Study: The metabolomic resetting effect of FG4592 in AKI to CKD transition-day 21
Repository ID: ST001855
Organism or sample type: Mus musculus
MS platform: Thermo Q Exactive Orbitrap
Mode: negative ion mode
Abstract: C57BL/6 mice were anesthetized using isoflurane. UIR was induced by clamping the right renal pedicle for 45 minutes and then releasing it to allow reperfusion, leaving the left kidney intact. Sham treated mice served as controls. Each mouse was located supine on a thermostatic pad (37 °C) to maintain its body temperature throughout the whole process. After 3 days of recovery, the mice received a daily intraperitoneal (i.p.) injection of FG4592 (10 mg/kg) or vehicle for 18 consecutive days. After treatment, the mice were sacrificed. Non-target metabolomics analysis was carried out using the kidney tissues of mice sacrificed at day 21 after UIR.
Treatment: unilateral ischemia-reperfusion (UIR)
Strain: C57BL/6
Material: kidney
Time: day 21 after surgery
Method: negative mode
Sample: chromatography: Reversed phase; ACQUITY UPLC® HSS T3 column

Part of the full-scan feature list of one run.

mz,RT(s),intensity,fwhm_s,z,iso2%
230.103,118,7.3e4,5,-,-
156.077,118,6.9e4,9,-,-
202.132,118,3.8e4,6,-,-
215.115,118,3.5e4,4,-,-
258.135,118,3.0e4,3,-,-
285.097,118,2.9e4,7,-,-
127.039,119,3.1e5,4,1,-
350.110,119,3.4e4,4,-,-
242.997,120,5.2e5,3,1,-
306.113,120,4.3e5,3,1,-
202.071,120,3.7e5,4,-,-
162.022,120,3.2e5,4,1,-
260.024,120,2.8e5,3,-,-
217.119,120,2.4e5,3,-,-
201.033,120,6.1e4,3,-,-
258.182,120,3.3e4,4,-,-
173.117,120,3.0e4,18,-,-
223.021,120,2.8e5,3,-,-
258.992,120,1.2e5,4,-,-
250.039,120,8.9e4,5,-,-
107.993,120,5.7e4,3,-,-
157.086,120,4.4e4,19,-,-
152.001,120,4.0e4,18,-,-
241.108,120,3.3e4,2,-,-
192.033,121,2.7e5,9,-,-
147.065,121,2.2e5,33,-,-
273.110,121,1.4e5,4,-,-
236.971,121,8.8e4,2,-,-
125.042,121,2.9e4,24,-,-
283.069,121,6.0e5,4,1,-
136.890,121,4.7e5,13,-,-
130.982,121,3.0e5,14,-,-
181.994,121,2.1e5,3,-,-
235.082,121,9.9e4,2,-,-
197.092,121,8.4e4,6,-,-
170.081,121,7.2e4,7,-,-
397.183,121,6.9e4,4,-,-
196.994,121,4.8e4,2,-,-
272.884,121,3.0e4,7,-,-
188.002,121,3.0e4,2,-,-
87.007,122,4.3e5,10,1,-
112.050,122,3.7e5,4,-,-
160.006,122,1.0e5,3,-,-
189.076,122,7.4e4,9,-,-
220.028,123,7.5e5,6,-,-
174.076,123,4.7e5,5,-,-
274.094,123,2.9e5,6,-,-
242.140,123,2.5e5,5,-,-
125.023,123,1.4e5,31,-,-
112.039,123,1.3e5,7,-,-
194.012,123,1.3e5,13,-,-
216.031,123,1.1e5,5,-,-
242.067,123,1.1e5,6,-,-
173.092,123,1.0e5,6,-,-
263.078,123,9.2e4,3,-,-
213.088,123,7.0e4,8,-,-
212.092,123,3.6e4,10,-,-
202.017,123,3.1e4,9,-,-
165.066,123,3.1e4,39,-,-
369.099,125,8.2e5,5,-,-
187.097,125,8.1e5,4,-,-
217.108,125,7.2e5,4,-,-
153.029,125,6.5e5,6,-,-
201.124,125,6.5e5,6,-,-
137.034,125,5.7e5,6,-,-
191.019,125,4.7e5,6,-,-
112.015,125,4.2e5,6,-,-
245.114,125,4.0e5,4,-,-
155.045,125,4.0e5,6,-,-
269.126,125,3.5e5,4,-,-
330.047,125,3.4e5,4,-,-
280.086,125,3.4e5,4,-,-
124.039,125,3.2e5,12,-,-
186.077,125,3.0e5,6,-,-
145.069,125,2.9e5,6,-,-
242.078,125,2.7e5,6,-,-
346.056,125,2.6e5,4,-,-
245.078,125,2.6e5,4,-,-
161.081,125,2.6e5,7,-,-
146.081,125,2.5e5,6,-,-
216.087,125,2.4e5,4,-,-
302.136,125,2.4e5,4,-,-
163.039,125,2.2e5,6,-,-
159.029,125,2.1e5,6,-,-
232.028,125,2.0e5,5,-,-
200.056,125,1.8e5,7,-,-
219.013,125,1.7e5,7,-,-
181.050,125,1.7e5,10,-,-
193.050,125,1.7e5,7,-,-
204.033,125,1.7e5,4,-,-
186.022,125,1.5e5,6,-,-
140.034,125,1.5e5,13,-,-
126.055,125,9.8e4,6,-,-
276.019,125,8.9e4,7,-,-
100.039,125,8.7e4,6,-,-
203.018,125,8.7e4,6,-,-
141.018,125,8.5e4,15,-,-
312.109,125,7.9e4,10,-,-
119.049,125,7.9e4,5,-,-
227.104,125,7.6e4,9,-,-
